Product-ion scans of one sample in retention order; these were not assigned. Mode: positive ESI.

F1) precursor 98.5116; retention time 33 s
87.004   617, 88.024   388, 96.010   999

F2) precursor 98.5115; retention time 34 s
79.019   113, 86.004   116, 87.004   774, 90.948   116, 95.007   63,
95.031   127, 95.979   98, 96.009   999, 97.006   123

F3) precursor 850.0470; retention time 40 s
175.986   76, 246.921   79, 299.932   67, 563.964   58, 583.970   64,
655.975   58, 675.975   190, 807.999   999, 808.986   127, 850.038   97

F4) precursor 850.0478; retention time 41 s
237.973   109, 244.914   87, 245.939   144, 246.926   126, 247.935   108,
675.991   121, 696.002   93, 807.999   999, 809.006   207, 850.038   134

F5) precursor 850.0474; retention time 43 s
175.987   62, 245.935   90, 299.926   73, 319.934   75, 563.970   85,
675.981   105, 695.988   108, 807.999   999, 809.002   62, 850.048   84

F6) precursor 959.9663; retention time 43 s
236.961   142, 463.359   125, 565.962   121, 572.944   142, 697.770   146,
922.001   293, 940.983   188, 957.923   130, 957.992   999, 958.053   142

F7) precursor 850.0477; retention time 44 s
234.965   94, 243.939   99, 245.934   141, 246.927   86, 431.945   106,
563.964   104, 675.983   185, 807.998   999, 809.001   88, 850.046   99

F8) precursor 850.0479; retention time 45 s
223.114   54, 245.948   77, 246.922   166, 319.938   105, 451.950   64,
583.971   54, 675.979   121, 808.002   999, 809.002   167, 850.049   100

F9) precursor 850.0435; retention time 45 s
243.945   53, 245.927   63, 246.920   44, 317.940   84, 411.926   47,
583.961   47, 675.991   202, 808.003   999, 809.003   118, 850.040   60

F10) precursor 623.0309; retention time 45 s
212.914   275, 243.943   367, 245.936   647, 246.920   467, 247.934   307,
287.946   350, 477.991   288, 540.008   375, 558.008   280, 623.033   999

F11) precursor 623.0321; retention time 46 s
243.942   308, 245.937   696, 246.921   461, 247.935   338, 393.970   391,
413.972   307, 475.999   431, 540.008   423, 558.018   406, 623.035   999

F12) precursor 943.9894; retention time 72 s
203.050   24, 444.976   29, 453.930   26, 643.031   29, 666.336   27,
669.828   24, 685.720   25, 735.779   27, 894.613   26, 943.995   999

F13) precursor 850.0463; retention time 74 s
243.940   39, 245.933   181, 299.935   43, 411.934   51, 431.961   65,
644.012   40, 675.995   67, 693.992   57, 807.998   999, 809.000   126

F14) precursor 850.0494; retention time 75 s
207.929   34, 245.935   127, 319.938   49, 558.055   39, 583.956   42,
643.999   43, 675.980   60, 693.997   45, 807.999   999, 809.003   178

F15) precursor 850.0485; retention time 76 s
245.936   95, 246.923   116, 299.923   81, 543.956   68, 563.961   61,
675.990   59, 807.881   48, 808.001   999, 809.000   210, 850.041   85

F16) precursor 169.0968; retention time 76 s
81.066   121, 84.947   87, 99.046   95, 120.976   130, 123.063   108,
124.033   199, 142.085   221, 151.097   108, 164.043   91, 169.097   999

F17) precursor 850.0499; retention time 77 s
212.915   86, 246.916   89, 317.941   83, 563.979   128, 583.990   105,
675.975   118, 696.007   93, 807.999   999, 809.005   149, 850.055   94

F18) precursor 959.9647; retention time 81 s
321.936   198, 353.932   116, 426.994   121, 466.543   151, 488.927   121,
606.933   121, 890.603   159, 922.019   202, 950.001   168, 957.992   999

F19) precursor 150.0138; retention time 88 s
84.953   68, 105.071   160, 122.020   133, 127.049   65, 128.022   74,
130.024   62, 132.006   267, 133.106   71, 139.048   86, 150.012   999

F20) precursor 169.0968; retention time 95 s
75.928   142, 84.959   317, 104.966   134, 140.957   77, 140.984   89,
141.143   97, 144.081   114, 147.985   57, 148.012   57, 169.098   999

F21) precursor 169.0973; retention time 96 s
75.945   89, 84.942   124, 84.957   105, 131.975   121, 138.072   99,
140.003   102, 141.103   89, 142.065   89, 144.997   89, 169.099   999

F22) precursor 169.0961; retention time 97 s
83.061   95, 108.044   98, 134.020   111, 140.072   95, 140.109   95,
143.981   128, 152.033   125, 154.050   98, 165.008   91, 169.098   999

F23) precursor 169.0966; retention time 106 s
86.054   122, 95.085   82, 111.021   107, 121.069   91, 134.009   88,
144.962   143, 150.016   104, 161.073   91, 166.017   91, 169.098   999

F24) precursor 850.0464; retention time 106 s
240.992   72, 245.932   175, 246.999   76, 256.963   65, 319.944   94,
339.917   79, 485.786   70, 675.996   79, 808.008   999, 809.007   318

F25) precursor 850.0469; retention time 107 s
243.936   79, 245.938   164, 250.920   51, 331.971   48, 339.940   65,
393.881   52, 563.974   51, 675.952   73, 808.002   999, 809.008   265

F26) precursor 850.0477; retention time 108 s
153.007   74, 161.028   72, 245.935   118, 248.910   66, 675.990   173,
676.977   54, 808.001   999, 809.005   190, 810.010   74, 850.047   235

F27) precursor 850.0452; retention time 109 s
243.942   143, 245.935   424, 247.929   108, 299.928   112, 317.948   95,
563.978   95, 675.981   153, 807.999   999, 809.008   292, 850.033   143

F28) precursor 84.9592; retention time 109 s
84.044   294, 84.959   999, 85.027   367

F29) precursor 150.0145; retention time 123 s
89.074   175, 99.004   94, 105.069   546, 115.027   151, 122.021   110,
127.013   130, 131.010   102, 132.006   184, 147.999   98, 150.013   999

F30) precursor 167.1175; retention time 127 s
84.959   999, 93.019   145, 114.971   141, 120.981   180, 125.982   308,
139.124   563, 144.001   211, 154.063   145, 162.000   172, 167.115   572

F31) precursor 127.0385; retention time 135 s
82.066   130, 84.939   82, 84.960   362, 85.965   112, 99.000   104,
102.970   130, 109.026   444, 127.037   999

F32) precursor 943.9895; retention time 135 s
307.850   65, 320.919   142, 348.833   67, 408.948   72, 495.850   74,
497.999   60, 550.951   58, 600.941   82, 714.776   82, 943.991   999

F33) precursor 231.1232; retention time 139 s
100.987   36, 125.067   36, 147.964   43, 158.073   42, 161.084   51,
186.069   95, 203.094   254, 213.120   42, 225.029   40, 231.126   999

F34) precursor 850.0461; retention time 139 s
243.943   60, 245.937   158, 247.929   103, 295.947   63, 487.919   58,
543.959   142, 563.971   84, 675.984   108, 807.997   999, 809.003   171

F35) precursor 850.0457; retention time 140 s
243.941   87, 245.939   179, 246.925   117, 248.921   85, 319.928   99,
675.997   99, 807.916   119, 808.000   999, 809.002   298, 850.055   103

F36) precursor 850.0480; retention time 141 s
154.998   119, 220.121   80, 245.939   169, 246.923   194, 271.095   73,
367.745   91, 675.982   119, 807.995   999, 808.992   210, 810.010   89

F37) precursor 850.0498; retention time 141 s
182.973   86, 210.922   84, 245.940   136, 246.922   166, 318.970   82,
431.949   76, 451.955   80, 675.995   151, 807.996   999, 809.004   334

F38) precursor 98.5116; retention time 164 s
81.040   74, 86.008   59, 87.004   787, 90.948   57, 94.961   44,
96.009   999, 96.089   35

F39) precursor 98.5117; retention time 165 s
87.004   716, 88.024   110, 96.009   999

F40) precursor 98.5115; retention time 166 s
79.019   54, 83.036   77, 87.003   721, 88.006   62, 88.021   103,
90.949   149, 96.009   999, 97.006   193

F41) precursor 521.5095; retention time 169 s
247.932   315, 248.917   181, 308.052   144, 395.488   399, 395.990   191,
442.489   409, 448.502   141, 451.489   999, 498.497   406, 507.498   650

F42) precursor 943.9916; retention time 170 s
528.386   77, 530.949   63, 587.180   65, 606.969   63, 736.942   75,
906.339   63, 907.915   69, 922.014   65, 941.686   77, 943.999   999

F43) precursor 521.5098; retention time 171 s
248.915   261, 395.484   765, 395.980   285, 404.489   364, 442.498   252,
451.489   826, 451.989   448, 463.006   266, 498.489   798, 507.497   999

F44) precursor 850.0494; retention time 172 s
245.935   75, 420.053   75, 441.871   83, 504.053   66, 549.528   73,
635.947   69, 675.975   142, 807.997   999, 809.003   225, 850.038   222

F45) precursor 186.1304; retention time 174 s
79.022   177, 86.099   138, 93.038   130, 133.970   174, 144.988   127,
145.102   344, 157.134   145, 161.975   214, 163.112   999, 181.123   337

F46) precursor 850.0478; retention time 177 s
86.095   76, 246.924   83, 258.930   60, 266.922   86, 648.371   66,
675.977   122, 676.993   60, 808.006   999, 809.006   172, 850.052   71

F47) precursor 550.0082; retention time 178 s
115.961   443, 131.978   202, 133.969   999, 247.932   340, 321.932   340,
431.507   255, 442.004   206, 468.477   202, 519.036   197, 526.986   296

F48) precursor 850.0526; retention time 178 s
245.939   257, 418.882   77, 451.958   85, 675.967   121, 808.004   999,
808.988   208, 809.038   95, 809.097   89, 810.008   101, 850.047   192

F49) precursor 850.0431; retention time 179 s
185.948   64, 245.938   94, 246.921   79, 431.950   76, 457.523   71,
563.961   80, 675.988   107, 808.001   999, 809.007   190, 850.036   104

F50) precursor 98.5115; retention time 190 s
87.003   999, 96.007   476

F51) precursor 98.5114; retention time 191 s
77.997   60, 87.004   456, 88.023   130, 89.939   66, 95.014   75,
96.009   999

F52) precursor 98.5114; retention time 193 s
87.004   289, 88.020   200, 93.018   67, 95.936   44, 96.009   999,
96.080   48

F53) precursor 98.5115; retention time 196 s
87.003   596, 90.944   115, 95.014   115, 96.007   999

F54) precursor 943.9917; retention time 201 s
244.933   128, 302.912   110, 309.005   106, 309.188   157, 537.349   139,
537.769   124, 688.288   124, 789.969   113, 860.975   176, 943.993   999

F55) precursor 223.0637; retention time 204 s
102.940   317, 158.014   329, 178.025   353, 181.044   305, 183.027   366,
200.045   402, 207.030   999, 215.015   366, 219.119   305, 223.065   779

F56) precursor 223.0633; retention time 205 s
105.038   735, 117.933   646, 131.970   617, 141.960   646, 156.984   999,
163.045   676, 163.111   970, 196.145   676, 207.029   676, 209.014   646

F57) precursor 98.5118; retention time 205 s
87.003   264, 95.010   227, 96.007   999, 96.998   103

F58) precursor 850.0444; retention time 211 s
182.968   74, 245.936   85, 299.924   104, 317.943   67, 543.952   70,
602.647   74, 675.981   156, 808.005   999, 809.004   226, 810.015   82

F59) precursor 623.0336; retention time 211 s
182.972   312, 243.942   442, 245.934   844, 247.933   532, 290.924   307,
331.957   347, 393.974   427, 477.991   350, 540.003   427, 623.029   999

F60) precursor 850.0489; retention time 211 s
212.915   165, 245.925   89, 251.157   76, 675.974   171, 676.012   74,
807.997   999, 808.943   87, 809.001   146, 809.990   70, 850.052   126

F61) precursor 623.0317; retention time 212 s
212.913   316, 243.939   836, 245.937   535, 247.932   385, 267.943   293,
269.934   270, 287.949   336, 309.953   286, 393.964   375, 623.032   999

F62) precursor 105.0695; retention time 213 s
79.040   114, 80.058   145, 90.022   110, 103.051   237, 105.072   999

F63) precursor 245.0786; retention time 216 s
98.062   85, 120.080   109, 124.093   42, 125.097   53, 145.049   37,
186.123   39, 204.070   44, 232.118   43, 234.085   38, 245.078   999

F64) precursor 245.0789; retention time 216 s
84.960   35, 86.057   48, 103.052   36, 112.049   35, 116.001   45,
120.080   56, 149.010   39, 198.005   39, 237.046   56, 245.078   999

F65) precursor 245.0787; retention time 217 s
98.060   224, 120.080   159, 121.082   170, 124.087   119, 154.996   112,
203.117   105, 220.151   119, 228.219   105, 236.125   145, 245.081   999

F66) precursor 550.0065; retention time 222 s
115.959   369, 133.968   999, 151.978   313, 264.932   193, 373.039   180,
410.034   169, 454.941   221, 482.477   160, 495.972   180, 526.990   317

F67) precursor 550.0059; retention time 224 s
115.970   177, 133.970   999, 151.979   161, 185.962   195, 342.920   136,
433.937   149, 519.005   164, 526.494   143, 527.007   155, 541.011   149

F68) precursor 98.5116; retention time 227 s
86.005   98, 87.004   478, 88.026   181, 96.009   999, 97.008   224

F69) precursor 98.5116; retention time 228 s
77.998   54, 86.006   61, 87.004   615, 87.866   65, 88.023   126,
95.011   146, 95.028   52, 96.009   999

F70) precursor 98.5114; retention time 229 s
77.998   94, 78.978   124, 87.004   641, 88.003   49, 88.024   387,
95.911   36, 96.009   999, 96.126   65, 97.009   241

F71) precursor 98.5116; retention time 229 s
86.006   64, 87.004   999, 87.999   64, 88.023   53, 90.945   53,
95.013   96, 96.008   699

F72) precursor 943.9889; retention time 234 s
207.080   88, 373.433   95, 375.163   78, 410.301   76, 413.061   86,
454.956   78, 468.292   93, 654.421   78, 698.584   86, 943.992   999

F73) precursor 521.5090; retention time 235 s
227.927   211, 366.157   201, 395.488   874, 404.495   241, 442.994   216,
451.488   999, 451.994   261, 498.497   381, 498.683   191, 507.501   964

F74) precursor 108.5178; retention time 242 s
75.999   41, 78.000   215, 86.009   182, 87.003   773, 95.012   145,
96.009   999, 97.956   85, 98.015   104

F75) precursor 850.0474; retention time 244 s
155.981   93, 245.936   186, 543.964   82, 563.973   93, 596.843   89,
640.286   86, 675.982   129, 807.797   93, 808.001   999, 808.989   170

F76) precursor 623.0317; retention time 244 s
212.915   361, 245.939   633, 247.933   538, 269.937   338, 289.943   647,
290.928   341, 475.995   504, 477.988   472, 540.004   919, 623.037   999

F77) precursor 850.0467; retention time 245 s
181.099   95, 212.914   126, 246.914   121, 359.944   111, 543.966   203,
563.962   165, 748.982   98, 808.001   999, 810.042   108, 850.049   144

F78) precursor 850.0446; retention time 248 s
175.987   161, 182.962   161, 431.952   192, 563.969   196, 583.977   181,
612.471   165, 675.969   227, 808.005   999, 809.002   277, 850.049   258

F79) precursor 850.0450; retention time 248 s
212.915   77, 254.927   89, 329.820   68, 506.949   75, 543.970   107,
565.949   97, 583.969   77, 808.004   999, 808.999   121, 809.992   131

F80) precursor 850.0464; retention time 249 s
175.990   58, 212.923   75, 243.938   47, 245.938   69, 299.922   63,
655.958   54, 697.677   51, 807.997   999, 809.005   215, 810.013   61

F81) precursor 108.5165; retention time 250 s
77.001   114, 80.048   72, 86.006   122, 87.004   999, 95.010   289,
96.009   950, 105.008   152, 106.014   137

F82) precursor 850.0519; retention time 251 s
165.942   61, 185.949   58, 243.941   59, 245.936   86, 266.930   62,
290.012   58, 627.974   55, 675.978   144, 808.001   999, 809.018   142

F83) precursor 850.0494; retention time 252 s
165.912   53, 243.939   47, 256.967   70, 489.284   55, 626.765   50,
644.003   55, 675.977   165, 808.003   999, 809.009   177, 850.039   190

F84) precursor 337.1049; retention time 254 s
102.970   58, 153.006   67, 212.026   91, 212.145   56, 237.075   62,
259.051   60, 289.073   80, 291.091   58, 331.118   69, 337.106   999

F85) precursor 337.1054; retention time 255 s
84.961   107, 116.998   51, 186.996   54, 249.972   53, 254.864   56,
311.110   65, 331.118   60, 331.142   61, 335.236   60, 337.105   999

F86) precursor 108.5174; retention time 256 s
86.005   223, 87.003   999, 88.024   98, 90.941   63, 95.010   212,
96.008   889, 97.991   102, 98.011   129, 105.015   403, 106.016   145

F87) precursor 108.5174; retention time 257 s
77.002   107, 86.006   117, 87.003   626, 88.004   107, 95.011   195,
96.010   999, 99.951   78, 104.020   94, 105.014   123

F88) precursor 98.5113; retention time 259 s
87.003   440, 88.012   50, 94.014   76, 95.978   50, 96.009   999

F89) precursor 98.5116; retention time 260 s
87.004   764, 88.006   97, 88.023   279, 93.043   100, 96.007   999,
96.115   128

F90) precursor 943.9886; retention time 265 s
269.007   84, 428.019   79, 525.629   105, 579.903   82, 629.314   72,
661.194   79, 731.814   68, 922.007   63, 935.462   63, 943.987   999

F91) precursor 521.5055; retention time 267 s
311.945   163, 319.895   151, 395.485   182, 451.502   240, 460.475   170,
463.006   132, 474.977   135, 498.499   197, 507.496   999, 507.998   174

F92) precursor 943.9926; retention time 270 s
110.071   110, 429.395   149, 479.364   102, 530.789   106, 581.283   106,
659.789   114, 749.832   106, 777.777   110, 938.398   106, 943.983   999

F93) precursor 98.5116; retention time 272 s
87.002   184, 95.013   115, 96.010   999

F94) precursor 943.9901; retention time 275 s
311.240   127, 334.762   171, 417.957   166, 433.274   152, 510.819   157,
781.899   137, 836.094   142, 859.535   147, 891.524   201, 943.988   999

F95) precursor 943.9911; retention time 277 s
243.940   105, 267.127   112, 298.023   130, 317.088   105, 561.733   119,
750.897   116, 751.099   170, 781.896   116, 836.473   127, 943.991   999

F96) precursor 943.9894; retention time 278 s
403.951   133, 421.292   144, 451.298   127, 461.835   103, 493.089   103,
494.826   123, 559.834   110, 566.015   96, 639.330   99, 943.993   999

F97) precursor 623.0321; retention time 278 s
243.944   733, 245.938   999, 287.950   468, 289.945   501, 393.967   423,
455.996   497, 475.991   752, 540.010   913, 558.037   441, 623.028   898

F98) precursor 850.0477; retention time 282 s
246.920   221, 319.934   99, 451.939   163, 542.921   99, 564.020   109,
655.975   99, 675.991   192, 807.947   192, 807.999   999, 809.003   141

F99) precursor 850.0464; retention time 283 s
175.991   93, 243.936   91, 246.914   124, 339.942   81, 543.967   89,
655.977   101, 675.985   182, 808.006   999, 809.000   215, 850.040   87

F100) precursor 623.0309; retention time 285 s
243.937   364, 245.935   999, 246.921   327, 267.940   373, 290.926   308,
351.963   313, 476.002   364, 477.985   310, 540.006   569, 623.036   945

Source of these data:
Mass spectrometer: maXis 4G
Study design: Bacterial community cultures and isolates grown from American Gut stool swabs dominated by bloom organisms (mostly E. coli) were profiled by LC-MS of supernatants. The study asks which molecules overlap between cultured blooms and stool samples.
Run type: blank
Dataset: AMG Bloom Attack
